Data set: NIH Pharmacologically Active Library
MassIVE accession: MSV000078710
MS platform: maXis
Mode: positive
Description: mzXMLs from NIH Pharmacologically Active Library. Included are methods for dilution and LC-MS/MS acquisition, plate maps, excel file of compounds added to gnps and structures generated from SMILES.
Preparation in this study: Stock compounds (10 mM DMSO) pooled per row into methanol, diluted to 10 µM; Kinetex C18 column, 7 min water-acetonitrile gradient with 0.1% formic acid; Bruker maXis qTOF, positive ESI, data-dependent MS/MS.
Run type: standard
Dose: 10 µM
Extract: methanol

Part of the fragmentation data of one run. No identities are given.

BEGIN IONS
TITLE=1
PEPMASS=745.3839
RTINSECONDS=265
283.1604 100
284.1625 23
485.2104 11
256.1365 10
99.9798 10
233.1305 10
285.1632 10
300.1710 9
278.9403 9
454.5399 9
END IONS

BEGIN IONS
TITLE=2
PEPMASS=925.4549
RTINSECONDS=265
922.0099 100
923.0125 42
677.9821 11
789.9760 11
283.1587 10
791.0002 10
565.9579 7
321.9188 7
453.9500 6
678.9675 6
END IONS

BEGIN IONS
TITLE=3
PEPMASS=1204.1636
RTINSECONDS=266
283.1602 100
284.1766 22
173.0331 16
1067.8009 15
625.2195 13
279.1732 13
284.1001 13
1050.6732 11
100.9015 11
282.9272 11
END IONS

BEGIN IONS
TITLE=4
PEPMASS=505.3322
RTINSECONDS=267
505.3373 100
271.0883 15
353.1633 13
156.0998 12
246.9478 11
357.9861 11
431.2733 11
288.8538 10
325.3470 10
503.3205 10
END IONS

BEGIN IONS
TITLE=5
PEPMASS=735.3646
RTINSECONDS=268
283.1587 100
285.1615 38
507.8442 37
383.1474 36
237.0555 34
383.9707 31
200.0905 29
199.0787 28
438.8291 27
449.0786 27
END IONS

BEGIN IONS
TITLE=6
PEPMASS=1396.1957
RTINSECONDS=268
943.9840 100
944.9996 38
475.1923 29
505.0670 29
250.1800 25
477.2617 20
493.1869 19
1161.6011 19
493.8265 18
945.3738 17
END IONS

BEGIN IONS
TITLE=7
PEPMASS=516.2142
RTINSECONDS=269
475.1893 100
493.2001 49
476.1976 35
121.0673 27
477.1971 27
454.7734 25
494.2030 25
338.1234 22
291.1074 22
456.2220 20
END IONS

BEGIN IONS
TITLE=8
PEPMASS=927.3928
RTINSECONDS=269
475.1852 100
476.1896 18
493.1985 18
924.0285 12
495.2089 11
433.9347 8
494.2116 8
622.8028 8
417.9639 8
911.3277 7
END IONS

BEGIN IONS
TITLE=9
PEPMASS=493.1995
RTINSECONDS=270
239.1095 100
123.0595 75
261.1177 60
196.0953 58
123.1191 57
155.0782 53
243.1150 50
358.1586 48
122.0657 46
258.0895 46
END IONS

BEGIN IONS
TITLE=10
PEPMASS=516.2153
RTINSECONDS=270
475.1896 100
476.1930 60
493.2004 19
494.2097 12
281.1317 11
455.1694 11
155.0939 10
475.5185 10
353.0801 10
470.1517 10
END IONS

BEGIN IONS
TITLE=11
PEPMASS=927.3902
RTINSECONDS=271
475.1906 100
476.1907 49
493.2010 42
923.0121 12
924.0281 12
477.1989 10
567.1544 8
494.2501 7
494.2020 7
211.1372 7
END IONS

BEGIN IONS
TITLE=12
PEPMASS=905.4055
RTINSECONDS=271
413.1966 100
337.1408 84
415.1936 66
253.1204 65
454.2205 62
223.1105 61
121.0638 59
453.2042 57
291.1374 57
433.2000 50
END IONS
